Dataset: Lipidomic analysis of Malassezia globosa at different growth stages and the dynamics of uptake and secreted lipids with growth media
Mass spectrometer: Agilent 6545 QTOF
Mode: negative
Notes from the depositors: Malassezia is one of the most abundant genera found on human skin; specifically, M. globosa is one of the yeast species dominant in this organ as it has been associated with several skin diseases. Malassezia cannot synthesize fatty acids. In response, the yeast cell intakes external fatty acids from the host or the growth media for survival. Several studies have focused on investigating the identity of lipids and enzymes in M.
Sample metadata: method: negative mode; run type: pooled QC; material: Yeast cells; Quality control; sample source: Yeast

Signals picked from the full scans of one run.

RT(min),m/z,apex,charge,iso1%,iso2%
21.55,104.001,1.3e3,-,-,-
21.55,501.308,1.3e3,-,-,-
21.55,157.010,1.2e3,-,-,-
21.56,146.013,1.1e3,-,-,-
21.56,747.618,1.0e3,-,-,-
21.57,246.066,1.0e3,-,-,-
21.60,104.997,2.0e3,-,-,-
21.60,206.013,1.2e3,-,-,-
21.61,170.833,1.1e3,-,-,-
21.61,284.268,1.1e3,-,-,-
21.63,1670.401,1.6e3,-,-,-
21.63,104.021,1.3e3,-,-,-
21.65,147.008,1.6e3,-,-,-
21.65,156.014,1.4e3,-,-,-
21.67,207.012,1.1e3,-,-,-
21.67,149.009,1.6e3,-,-,-
21.67,166.041,1.1e3,-,-,-
21.67,207.009,1.1e3,-,-,-
21.68,1837.432,2.5e3,1,60,-
21.69,415.321,2.2e3,-,-,-
21.69,1833.433,1.9e3,1,129,-
21.69,1020.715,1.5e3,2,103,-
21.69,314.080,1.3e3,-,-,-
21.69,315.077,1.1e3,-,-,-
21.70,1019.216,1.1e3,2,175,-
21.71,139.007,1.7e3,-,-,-
21.72,415.309,1.5e3,-,-,-
21.72,559.331,1.0e3,-,-,-
21.75,490.317,1.2e3,-,-,-
21.75,1176.783,1.1e3,-,-,-
21.79,485.317,3.2e3,-,-,-
21.79,218.929,1.3e3,-,-,-
21.80,190.019,1.3e3,-,-,-
21.81,1527.358,1.9e3,1,142,-
21.81,1641.351,1.8e3,1,116,-
21.81,297.048,1.7e3,-,-,-
21.81,415.321,1.7e3,-,-,-
21.82,1644.350,2.1e3,1,63,-
21.82,203.016,1.6e3,-,-,-
21.83,157.016,1.1e3,-,-,-
21.83,825.630,1.4e3,-,-,-
21.83,128.999,1.3e3,-,-,-
21.85,118.996,1.3e3,-,-,-
21.86,309.175,1.1e3,-,-,-
21.86,206.014,1.0e3,-,-,-
21.86,294.183,1.0e3,-,-,-
21.87,824.633,1.1e3,-,-,-
21.87,429.304,1.4e3,-,-,-
21.88,120.040,1.0e3,-,-,-
21.88,129.021,1.1e3,-,-,-
21.92,462.315,1.5e3,-,-,-
21.93,415.322,1.8e3,-,-,-
21.93,530.321,1.8e3,-,-,-
21.93,157.012,1.2e3,-,-,-
21.93,843.747,1.1e3,-,-,-
21.97,559.327,1.1e3,-,-,-
21.98,297.154,1.1e3,-,-,-
21.99,471.382,2.6e3,-,-,-
22.00,134.865,1.1e3,-,-,-
22.01,112.006,1.4e3,-,-,-
22.04,415.309,2.3e3,-,-,-
22.04,233.009,2.1e3,-,-,-
22.04,461.329,1.6e3,-,-,-
22.04,260.008,1.2e3,-,-,-
22.04,428.272,2.7e3,-,-,-
22.04,509.317,1.5e3,-,-,-
22.04,240.062,1.0e3,-,-,-
22.05,291.052,2.7e3,-,-,-
22.05,218.052,2.6e3,-,-,-
22.05,413.309,1.7e3,-,-,-
22.05,1784.181,1.5e3,-,-,-
22.05,128.001,1.4e3,-,-,-
22.05,1441.191,1.4e3,1,77,69
22.05,460.332,1.2e3,-,-,-
22.05,783.564,1.0e3,-,-,-
22.06,416.325,2.2e3,-,-,-
22.06,446.320,2.0e3,-,-,-
22.06,371.067,1.5e3,-,-,-
22.06,205.053,1.4e3,-,-,-
22.06,607.461,1.4e3,-,-,-
22.06,502.365,1.1e3,-,-,-
22.06,1725.211,1.1e3,-,-,-
22.06,261.004,1.4e3,-,-,-
22.06,1501.159,1.1e3,1,103,-
22.06,144.052,1.1e3,-,-,-
22.06,399.294,1.1e3,-,-,-
22.07,458.319,2.9e3,-,-,-
22.07,290.055,2.7e3,-,-,-
22.07,187.004,2.7e3,-,-,-
22.07,232.013,2.5e3,-,-,-
22.07,186.007,2.3e3,-,-,-
22.07,1528.356,2.0e3,1,120,94
22.07,275.056,1.7e3,-,-,-
22.07,191.000,1.7e3,-,-,-
22.07,399.313,1.7e3,-,-,-
22.07,313.218,1.5e3,-,-,-
22.07,1440.191,1.3e3,-,-,-
22.07,247.061,1.3e3,-,-,-
22.07,528.452,1.1e3,-,-,-
22.07,105.017,2.5e3,-,-,-
22.07,529.463,1.4e3,1,38,-
22.07,431.301,1.4e3,-,-,-
22.07,444.322,1.4e3,-,-,-
22.07,471.335,1.3e3,-,-,-
22.07,414.311,1.2e3,-,-,-
22.07,1561.124,1.1e3,-,-,-
22.07,1724.212,1.1e3,-,-,-
22.08,430.272,2.7e3,-,-,-
22.08,104.021,1.4e3,-,-,-
22.08,203.000,1.1e3,-,-,-
22.08,145.049,2.4e3,-,-,-
22.08,297.048,2.3e3,1,33,-
22.08,453.290,2.1e3,1,40,-
22.08,115.001,1.8e3,-,-,-
22.08,1527.354,1.2e3,-,-,-
22.08,412.312,1.1e3,-,-,-
22.09,501.362,2.7e3,-,-,-
22.09,527.449,2.3e3,-,-,-
22.09,500.365,1.4e3,-,-,-
22.09,447.314,2.4e3,-,-,-
22.09,474.316,2.1e3,1,36,-
22.09,813.601,1.2e3,-,-,-
22.09,274.060,1.1e3,-,-,-
22.09,1723.214,1.1e3,-,-,-
22.10,1785.181,1.1e3,-,-,-
22.11,769.622,1.2e3,-,-,-
22.11,414.328,1.1e3,-,-,-
22.12,114.005,1.4e3,-,-,-
22.12,415.317,1.7e3,-,-,-
22.12,157.011,1.4e3,-,-,-
22.12,165.001,1.1e3,-,-,-
22.14,241.058,1.1e3,-,-,-
22.17,149.009,1.3e3,-,-,-
22.17,1911.450,2.1e3,-,-,-
22.17,1056.725,1.7e3,1,105,63
22.17,1907.451,1.6e3,1,151,-
22.17,1913.450,1.0e3,1,64,53
22.18,1744.418,1.6e3,-,-,-
22.19,1057.226,2.0e3,2,93,-
22.19,1912.446,1.4e3,-,-,-
22.19,1843.454,1.1e3,-,-,-
22.19,1677.426,1.0e3,1,76,74
22.22,415.310,1.7e3,-,-,-
22.23,255.234,1.0e3,-,-,-
22.26,218.928,1.0e3,-,-,-
22.27,248.961,1.2e3,-,-,-
22.27,458.318,1.3e3,-,-,-
22.29,415.316,1.6e3,-,-,-
22.29,157.012,1.2e3,-,-,-
22.31,104.997,1.5e3,-,-,-
22.33,429.269,1.2e3,-,-,-
22.37,157.016,1.2e3,-,-,-
22.38,326.189,1.3e3,-,-,-
22.38,371.067,1.1e3,-,-,-
22.39,1715.369,1.8e3,-,-,-
22.39,1601.373,2.3e3,1,123,-
22.39,297.048,1.5e3,-,-,-
22.39,1607.370,1.4e3,1,47,33
22.40,1716.369,3.0e3,1,72,79
22.41,157.015,1.1e3,-,-,-
22.42,191.016,1.3e3,-,-,-
22.42,265.149,1.5e3,-,-,-
22.42,102.005,1.4e3,-,-,-
22.42,104.001,1.2e3,-,-,-
22.44,490.317,1.1e3,-,-,-
22.45,415.309,1.8e3,-,-,-
22.45,186.957,1.1e3,-,-,-
22.47,825.629,1.2e3,-,-,-
22.48,755.625,1.9e3,-,-,-
22.48,103.002,3.0e3,-,-,-
22.48,157.014,1.5e3,-,-,-
22.49,163.003,1.2e3,-,-,-
22.50,297.154,1.1e3,-,-,-
22.50,530.321,1.4e3,-,-,-
22.51,168.835,1.0e3,-,-,-
22.52,102.005,1.7e3,-,-,-
22.52,514.325,2.7e3,-,-,-
22.52,118.996,1.2e3,-,-,-
22.53,415.317,1.7e3,-,-,-
22.53,429.304,1.3e3,-,-,-
22.53,543.318,1.3e3,-,-,-
22.54,531.318,2.0e3,-,-,-
22.55,415.321,1.6e3,-,-,-
22.58,257.937,1.3e3,-,-,-
22.59,142.925,1.1e3,-,-,-
22.59,149.004,1.5e3,-,-,-
22.59,443.320,1.1e3,-,-,-
22.60,501.306,1.3e3,-,-,-
22.61,104.001,1.1e3,-,-,-
22.62,139.007,1.9e3,-,-,-
22.62,166.041,1.1e3,-,-,-
22.63,1095.234,1.3e3,2,69,-
22.63,1981.470,1.4e3,1,134,-
22.64,1094.735,1.8e3,1,50,28
22.66,314.080,1.7e3,-,-,-
22.66,157.012,1.7e3,-,-,-
22.67,149.009,2.0e3,-,-,-
22.67,173.061,1.0e3,-,-,-
22.68,297.048,3.0e3,-,-,-
22.68,1752.445,2.2e3,-,-,-
22.68,186.007,2.3e3,-,-,-
22.68,472.316,2.3e3,-,-,-
22.68,444.322,1.5e3,-,-,-
22.68,713.622,1.3e3,-,-,-
22.69,105.017,2.6e3,-,-,-
22.69,145.049,2.6e3,-,-,-
22.69,428.272,2.5e3,-,-,-
22.69,416.325,2.3e3,-,-,-
22.69,453.290,2.3e3,-,-,-
22.69,104.021,1.8e3,-,-,-
22.69,274.060,1.7e3,-,-,-
22.69,1605.372,1.6e3,1,84,48
22.69,1601.373,1.4e3,1,149,-
22.69,1749.446,1.4e3,1,145,-
22.69,241.058,1.4e3,-,-,-
22.69,224.030,1.2e3,-,-,-
22.69,315.077,1.2e3,-,-,-
22.69,1833.488,2.8e3,1,109,-
22.69,1818.437,2.6e3,-,-,-
22.69,659.401,2.6e3,-,-,-
22.69,452.296,2.0e3,-,-,-
22.69,529.465,2.0e3,1,42,-
22.69,1783.180,1.4e3,-,-,-
22.69,528.452,1.2e3,-,-,-
22.70,501.362,3.2e3,-,-,-
22.70,1791.442,2.8e3,1,103,-
22.70,1751.447,2.3e3,-,-,-
22.70,1753.445,2.0e3,1,71,43
22.70,567.381,1.4e3,-,-,-
22.70,265.052,1.3e3,-,-,-
22.70,225.025,1.1e3,-,-,-
22.70,1807.430,1.1e3,1,91,-
22.70,527.450,1.9e3,-,-,-
22.70,289.059,1.2e3,-,-,-
22.70,201.056,1.1e3,-,-,-
22.70,1527.356,1.1e3,1,97,91
22.71,187.003,3.0e3,-,-,-
22.71,191.000,2.5e3,-,-,-
22.71,313.218,2.0e3,-,-,-
22.71,232.013,1.8e3,-,-,-
22.71,500.365,1.7e3,-,-,-
22.71,304.051,1.2e3,-,-,-
22.71,261.005,1.1e3,-,-,-
22.71,607.460,1.1e3,1,54,-
22.72,509.318,2.0e3,1,36,-
22.72,114.005,1.2e3,-,-,-
22.72,1827.430,1.0e3,-,-,-
22.72,415.317,1.9e3,-,-,-
22.72,487.363,1.9e3,-,-,-
22.72,502.365,1.5e3,-,-,-
22.73,446.320,2.0e3,-,-,-
22.73,461.329,2.0e3,-,-,-
22.73,371.067,1.5e3,-,-,-
22.73,764.602,1.4e3,-,-,-
22.73,1784.179,1.3e3,-,-,-
22.73,1724.212,1.2e3,1,69,-
22.73,298.049,1.1e3,-,-,-
22.73,115.002,2.3e3,-,-,-
22.73,275.056,1.9e3,-,-,-
22.73,205.014,1.7e3,-,-,-
22.73,399.312,1.3e3,-,-,-
22.73,144.052,1.2e3,-,-,-
22.73,246.065,1.0e3,-,-,-
22.73,161.005,1.0e3,-,-,-
22.74,566.382,2.6e3,-,-,-
22.74,431.301,1.4e3,-,-,-
22.74,203.000,1.2e3,-,-,-
22.74,501.307,1.1e3,-,-,-
22.74,200.059,1.1e3,-,-,-
22.74,233.009,2.4e3,-,-,-
22.74,134.865,1.5e3,-,-,-
22.74,305.048,1.3e3,-,-,-
22.75,413.309,1.7e3,-,-,-
22.75,260.008,1.4e3,-,-,-
22.75,995.880,1.2e3,1,92,36
22.75,414.311,1.2e3,-,-,-
22.75,399.292,1.3e3,-,-,-
22.75,265.149,1.2e3,-,-,-
22.75,412.313,1.2e3,-,-,-
22.77,415.322,2.3e3,-,-,-
22.77,157.013,1.5e3,-,-,-
22.77,448.316,1.1e3,-,-,-
22.77,471.334,1.2e3,-,-,-
22.79,769.622,1.9e3,1,39,-
22.80,559.311,1.3e3,-,-,-
22.81,132.014,1.5e3,-,-,-
22.82,490.313,1.2e3,-,-,-
22.82,186.956,1.0e3,-,-,-
22.83,257.937,1.1e3,-,-,-
22.84,132.867,1.3e3,-,-,-
22.85,531.318,1.9e3,-,-,-
22.85,559.327,1.3e3,-,-,-
22.85,783.563,1.4e3,-,-,-
22.85,104.001,1.1e3,-,-,-
22.86,415.309,1.4e3,-,-,-
22.91,573.310,1.2e3,-,-,-
22.92,559.312,1.1e3,-,-,-
22.93,517.321,1.6e3,-,-,-
22.94,1675.393,2.2e3,-,-,-
22.94,1789.387,1.4e3,1,147,-
22.95,204.017,1.4e3,-,-,-
22.95,118.899,1.3e3,-,-,-
22.96,371.068,1.3e3,-,-,-
22.97,312.173,1.1e3,-,-,-
22.98,132.013,1.6e3,-,-,-
22.98,501.306,1.3e3,-,-,-
22.99,234.026,1.1e3,-,-,-
22.99,146.012,1.0e3,-,-,-
22.99,559.322,1.1e3,-,-,-
23.00,191.016,1.4e3,-,-,-
23.03,415.318,1.7e3,-,-,-
23.03,559.313,1.4e3,-,-,-
23.03,530.321,1.2e3,-,-,-
23.04,490.317,1.0e3,-,-,-
23.05,104.997,1.7e3,-,-,-
23.07,313.079,3.0e3,-,-,-
23.07,116.929,1.6e3,-,-,-
23.07,756.628,1.4e3,1,46,-
23.08,223.029,2.9e3,-,-,-
23.08,501.308,1.2e3,-,-,-
23.08,297.047,1.4e3,-,-,-
23.08,472.385,1.1e3,-,-,-
23.10,462.314,1.3e3,-,-,-
23.10,163.004,1.4e3,-,-,-
23.13,530.320,1.6e3,-,-,-
23.15,139.007,1.5e3,-,-,-
23.15,514.326,3.0e3,-,-,-
23.16,1893.454,3.2e3,1,140,-
23.16,755.625,2.0e3,-,-,-
23.19,747.617,1.3e3,-,-,-
23.19,284.268,1.1e3,-,-,-
23.21,557.369,1.2e3,-,-,-
23.24,527.449,2.2e3,-,-,-
23.24,414.315,1.2e3,-,-,-
23.25,461.330,2.4e3,1,42,40
23.25,205.053,1.7e3,-,-,-
23.25,274.060,1.2e3,-,-,-
23.25,149.009,1.1e3,-,-,-
23.25,104.021,1.9e3,-,-,-
23.25,203.000,1.7e3,-,-,-
23.25,764.603,1.6e3,-,-,-
23.26,157.013,1.6e3,-,-,-
23.26,431.301,1.2e3,-,-,-
23.26,567.381,1.1e3,-,-,-
23.26,297.048,2.9e3,-,-,-
23.26,500.366,2.5e3,-,-,-
23.26,191.001,2.4e3,-,-,-
23.26,114.005,1.7e3,-,-,-
23.26,299.202,1.2e3,-,-,-
23.26,240.061,1.1e3,-,-,-
23.27,233.009,2.6e3,-,-,-
23.27,529.465,2.6e3,1,52,-
23.27,232.013,1.9e3,-,-,-
23.27,714.626,1.3e3,-,-,-
23.27,319.101,1.3e3,-,-,-
23.27,190.004,1.2e3,-,-,-
23.28,453.290,2.1e3,1,45,-
23.28,305.049,1.7e3,-,-,-
23.28,261.005,1.6e3,-,-,-
23.28,1675.392,1.4e3,1,115,-
23.28,165.001,1.3e3,-,-,-
23.28,318.104,1.2e3,-,-,-
23.28,128.999,1.7e3,-,-,-
23.28,265.052,1.7e3,-,-,-
23.28,304.052,1.7e3,-,-,-
23.28,371.067,1.6e3,-,-,-
23.28,264.056,1.5e3,-,-,-
23.28,247.061,1.4e3,-,-,-
23.28,201.056,1.3e3,-,-,-
23.28,1680.390,1.3e3,-,-,-
23.28,156.014,1.2e3,-,-,-
23.28,200.059,1.1e3,-,-,-
23.29,275.056,1.8e3,-,-,-
23.29,607.461,1.3e3,1,54,-
23.29,289.058,1.3e3,-,-,-
23.29,403.269,1.0e3,-,-,-
23.29,763.602,3.0e3,-,-,-
23.29,205.014,2.2e3,-,-,-
23.29,487.363,1.8e3,-,-,-
23.29,713.623,1.6e3,-,-,-
23.29,132.868,1.3e3,-,-,-
23.29,769.586,1.3e3,-,-,-
23.30,145.049,3.0e3,-,-,-
23.30,428.272,3.0e3,-,-,-
23.30,1176.782,1.3e3,-,-,-
23.30,203.017,1.2e3,-,-,-
23.30,115.001,2.7e3,-,-,-
23.30,566.382,2.6e3,-,-,-
23.30,474.316,2.5e3,-,-,-
23.30,418.326,1.8e3,-,-,-
23.30,144.052,1.7e3,-,-,-
23.30,217.053,1.5e3,-,-,-
23.30,313.218,1.5e3,-,-,-
23.30,460.333,1.3e3,-,-,-
23.30,260.008,1.3e3,-,-,-
23.30,246.065,1.1e3,-,-,-
23.31,659.401,3.1e3,-,-,-
23.31,133.010,1.5e3,-,-,-
23.31,272.985,1.2e3,-,-,-
23.31,186.007,2.1e3,-,-,-
